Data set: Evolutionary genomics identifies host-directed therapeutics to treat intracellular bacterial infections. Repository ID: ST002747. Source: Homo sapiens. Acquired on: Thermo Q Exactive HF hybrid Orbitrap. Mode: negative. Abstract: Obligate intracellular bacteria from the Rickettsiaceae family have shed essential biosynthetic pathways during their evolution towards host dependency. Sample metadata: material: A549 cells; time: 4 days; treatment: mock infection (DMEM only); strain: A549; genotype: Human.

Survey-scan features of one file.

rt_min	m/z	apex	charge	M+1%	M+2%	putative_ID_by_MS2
7.02	198.808	2.4e6	1	16	47
7.03	196.811	1.7e6	-	-	-
7.04	255.822	1.7e7	-	-	-
7.04	257.819	1.6e7	-	-	-
7.04	91.004	9.0e6	-	-	-
7.04	259.816	5.4e6	-	-	-
7.08	162.839	2.3e7	-	-	-
7.08	80.975	1.2e7	-	-	-
7.08	112.986	6.5e6	-	-	-
7.09	205.840	9.4e6	-	-	-
7.09	207.837	8.2e6	1	2	32
7.13	89.024	2.6e6	1	4	-
7.17	162.839	3.3e7	-	-	-
7.17	91.004	1.2e7	-	-	-
7.17	256.059	2.0e6	1	8	34
7.27	258.075	1.6e7	1	8	30
7.27	91.004	1.2e7	1	2	1
7.27	132.868	4.4e6	-	-	-
7.28	222.098	4.6e6	1	8	-	C8H16NO6-
7.28	268.104	2.8e6	1	11	-	C9H18NO8-
7.28	80.975	3.0e6	-	-	-
7.33	80.975	2.4e6	-	-	-
7.33	89.024	2.1e6	-	-	-
7.35	160.842	4.0e7	-	-	-
7.35	162.839	3.6e7	-	-	-
7.35	164.836	1.1e7	-	-	-
7.35	132.868	4.8e6	-	-	-
7.35	134.865	4.1e6	-	-	-
7.35	158.847	2.2e6	-	-	-
7.35	80.975	2.1e6	-	-	-
7.37	215.033	4.5e6	1	6	31
7.38	179.056	1.8e6	1	6	-
7.40	112.985	1.2e8	1	2	-
7.40	102.957	5.2e6	-	-	-
7.41	91.004	1.1e7	-	-	-
7.45	102.957	7.0e6	1	1	33
7.45	112.962	2.3e6	-	-	-
7.46	102.957	5.1e6	-	-	-
7.47	113.989	8.4e6	-	-	-
7.47	112.963	6.2e6	-	-	-
7.47	113.007	5.5e6	-	-	-
7.47	112.990	2.6e6	-	-	-
7.47	112.989	2.0e6	-	-	-
7.47	453.926	1.9e6	-	-	-
7.47	238.932	1.4e6	-	-	-
7.47	306.919	1.4e6	-	-	-
7.50	112.964	6.1e6	-	-	-
7.50	112.981	3.1e6	-	-	-
7.50	181.976	1.6e6	-	-	-
7.51	656.886	5.5e6	1	12	-
7.53	112.986	3.8e8	-	-	-
7.53	180.973	4.8e7	-	-	-	C3HF3NaO4-
7.53	114.990	3.1e6	-	-	-
7.53	248.960	7.7e7	1	4	-
7.53	316.948	5.9e7	1	6	-
7.53	384.935	3.4e7	1	7	3
7.53	452.923	2.2e7	-	-	-
7.53	520.910	1.3e7	-	-	-
7.53	588.898	1.0e7	-	-	-
7.53	792.861	1.8e6	-	-	-
7.53	690.880	1.6e6	-	-	-
7.53	622.892	1.5e6	-	-	-
7.54	724.873	3.4e6	1	15	-
7.56	113.008	5.2e6	-	-	-
7.58	112.982	2.6e6	-	-	-
7.62	112.965	3.4e6	-	-	-
7.65	113.007	4.2e6	-	-	-
7.66	113.989	6.7e6	-	-	-
7.67	113.008	4.9e6	-	-	-
7.74	113.008	4.5e6	-	-	-
7.76	113.989	6.1e6	-	-	-
7.77	112.962	3.7e6	-	-	-
7.77	112.981	2.1e6	-	-	-
7.81	113.989	6.8e6	-	-	-
7.81	112.964	4.3e6	-	-	-
7.84	112.986	3.1e8	-	-	-
7.84	114.990	2.6e6	-	-	-
7.87	113.007	4.6e6	-	-	-
7.87	181.072	5.7e6	1	7	-
7.87	112.990	1.9e6	3	14	-
7.92	112.963	4.8e6	-	-	-
7.92	113.009	2.0e6	-	-	-
7.96	91.004	1.3e7	-	-	-
7.99	135.030	3.4e6	-	-	-	C4H7O5-
8.01	237.092	1.4e6	1	9	5	C8H18N2O4S [M-H]-
8.07	135.030	2.0e7	-	-	-
8.07	88.040	1.7e6	-	-	-
8.07	130.062	1.6e6	1	4	1	C4H8N3O2-
8.08	217.119	7.2e6	1	9	1
8.08	108.012	1.7e6	-	-	-
8.09	258.146	1.9e6	1	13	-
8.09	281.114	1.5e6	1	16	-
8.10	135.030	3.0e7	1	5	1
8.10	357.104	1.6e7	1	14	3	C12H21O12-
8.10	133.014	1.6e7	1	4	1	C4H5O5-
8.10	203.104	8.2e6	1	9	1
8.10	231.932	6.1e6	-	-	-
8.10	91.059	4.8e6	1	3	-
8.10	311.098	2.4e6	1	12	3	C11H19O10-
8.10	185.093	1.9e6	1	10	-
